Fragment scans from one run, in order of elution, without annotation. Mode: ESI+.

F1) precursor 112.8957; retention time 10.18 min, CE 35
MZ	42.034	43.018	43.029	44.049	102.085	112.895
Relative intensity	59	66	100	58	35	54

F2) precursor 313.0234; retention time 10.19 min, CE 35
MZ	59.060	164.065	246.037	257.085	283.013	313.023
Relative intensity	51	33	40	41	39	100

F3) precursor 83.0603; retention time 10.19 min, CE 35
MZ	42.034
Relative intensity	100

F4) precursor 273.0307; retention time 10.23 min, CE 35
MZ	57.966	114.893	125.070	126.079	153.102	153.968	273.031
Relative intensity	29	38	31	47	43	34	100

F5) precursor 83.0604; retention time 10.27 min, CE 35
MZ	42.034
Relative intensity	100

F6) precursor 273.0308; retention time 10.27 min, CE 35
MZ	53.938	64.922	85.070	96.111	110.994	126.078	128.070	153.102	170.984	234.950	235.931	247.303	257.056
Relative intensity	45	46	47	43	54	100	98	66	47	47	49	45	56

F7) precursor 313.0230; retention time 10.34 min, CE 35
MZ	59.060	133.102	152.116	163.072	166.065	175.195	225.963	247.058
Relative intensity	100	54	61	73	58	59	67	81

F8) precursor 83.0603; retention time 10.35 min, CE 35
MZ	42.034
Relative intensity	100

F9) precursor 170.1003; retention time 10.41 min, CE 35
MZ	46.952	68.049	70.065	111.091	170.100
Relative intensity	14	36	35	66	100

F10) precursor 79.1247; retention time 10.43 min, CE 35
MZ	44.046	45.018	46.143	50.017	51.216	60.074	60.743	61.082	61.092	62.089	62.098	63.042	79.124
Relative intensity	16	14	11	14	12	23	13	51	85	23	25	15	100

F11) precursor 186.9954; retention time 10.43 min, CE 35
MZ	104.992
Relative intensity	100

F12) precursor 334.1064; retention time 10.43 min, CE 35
MZ	170.100
Relative intensity	100

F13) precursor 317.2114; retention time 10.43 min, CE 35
MZ	170.100
Relative intensity	100

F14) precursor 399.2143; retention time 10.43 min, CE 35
MZ	170.100	317.211
Relative intensity	100	5

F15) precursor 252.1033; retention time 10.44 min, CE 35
MZ	170.100
Relative intensity	100

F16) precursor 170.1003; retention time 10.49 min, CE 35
MZ	46.136	46.624	47.272	53.437	57.797	74.681	75.705	78.400	89.827	116.649	126.125	128.953	170.100
Relative intensity	5	5	5	6	5	5	5	6	5	5	5	7	100

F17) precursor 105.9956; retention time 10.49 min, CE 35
MZ	53.998	76.095	81.059	81.889
Relative intensity	87	89	94	100

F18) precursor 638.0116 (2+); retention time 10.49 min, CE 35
MZ	104.992	186.995	228.983	268.998	351.001	433.004	515.007	597.010
Relative intensity	31	63	6	100	8	37	27	4

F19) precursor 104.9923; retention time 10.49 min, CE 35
MZ	49.533	50.285	64.016
Relative intensity	12	11	100

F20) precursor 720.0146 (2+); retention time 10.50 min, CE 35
MZ	104.992	186.995	268.998	351.001	433.004	515.007	597.010	679.013
Relative intensity	23	55	100	8	37	34	8	6

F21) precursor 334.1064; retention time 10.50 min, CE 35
MZ	170.100
Relative intensity	100

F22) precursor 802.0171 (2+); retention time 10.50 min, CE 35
MZ	104.992	186.995	268.999	351.002	433.005	515.008	597.011	679.014	761.017
Relative intensity	18	50	100	8	39	37	11	9	5

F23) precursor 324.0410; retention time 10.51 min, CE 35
MZ	160.034
Relative intensity	100

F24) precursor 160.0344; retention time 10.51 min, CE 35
MZ	44.539	47.355	49.392	54.747	59.397	60.782	67.347	117.384	122.486	148.510	160.034
Relative intensity	12	10	12	10	12	10	12	14	12	12	100

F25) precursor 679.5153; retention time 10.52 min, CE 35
MZ	104.992	186.995	268.998	351.001	433.004	515.007
Relative intensity	67	81	100	11	39	6

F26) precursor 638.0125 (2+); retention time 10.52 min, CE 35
MZ	104.992	186.995	228.983	268.998	270.001	351.001	433.004	515.007	597.010
Relative intensity	30	61	7	100	4	8	36	27	5

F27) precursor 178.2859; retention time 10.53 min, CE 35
MZ	48.382	49.099	49.322	50.726	59.385	64.665	65.792	79.766	83.302	91.054
Relative intensity	78	83	73	91	82	90	88	82	100	100

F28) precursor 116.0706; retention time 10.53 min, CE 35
MZ	70.065	116.070
Relative intensity	100	9

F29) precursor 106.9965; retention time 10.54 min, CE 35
MZ	42.495	47.600	55.531	57.847	61.398	63.369	70.202	92.939	95.000	98.027
Relative intensity	93	79	90	88	86	88	91	97	100	99

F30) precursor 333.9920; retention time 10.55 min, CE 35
MZ	169.986	170.100
Relative intensity	100	19

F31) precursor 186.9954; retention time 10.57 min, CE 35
MZ	104.992
Relative intensity	100

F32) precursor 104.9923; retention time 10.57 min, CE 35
MZ	49.938	64.016	73.947	79.947
Relative intensity	9	100	11	11

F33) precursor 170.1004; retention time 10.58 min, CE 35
MZ	42.996	48.030	50.903	68.049	70.065	78.901	111.091	121.943	170.100
Relative intensity	23	25	24	33	39	24	57	25	100

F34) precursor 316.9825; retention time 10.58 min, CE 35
MZ	169.986
Relative intensity	100

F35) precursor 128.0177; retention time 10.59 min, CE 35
MZ	44.049	48.126	48.660	50.725	50.726	50.891	55.678	60.376	100.341	108.678	110.007	112.364	128.018
Relative intensity	100	7	5	16	12	5	6	7	6	7	22	7	29

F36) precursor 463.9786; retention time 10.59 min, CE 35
MZ	169.986	316.982
Relative intensity	100	24

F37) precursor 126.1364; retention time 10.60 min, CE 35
MZ	44.049	108.011
Relative intensity	100	22

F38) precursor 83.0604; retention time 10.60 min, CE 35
MZ	42.034
Relative intensity	100

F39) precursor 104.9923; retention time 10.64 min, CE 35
MZ	51.908	54.004	64.016	81.868
Relative intensity	7	7	100	7

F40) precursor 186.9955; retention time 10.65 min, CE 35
MZ	104.992
Relative intensity	100

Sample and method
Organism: Homo sapiens
Instrument: Thermo Orbitrap Fusion Lumos Tribrid
This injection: health: leukemia, short-term responder to CD19 CAR T therapy; material: CAR-T cells; method: HILIC positive mode; treatment: rapamycin (mTOR inhibitor); outcome: Short term responders
Data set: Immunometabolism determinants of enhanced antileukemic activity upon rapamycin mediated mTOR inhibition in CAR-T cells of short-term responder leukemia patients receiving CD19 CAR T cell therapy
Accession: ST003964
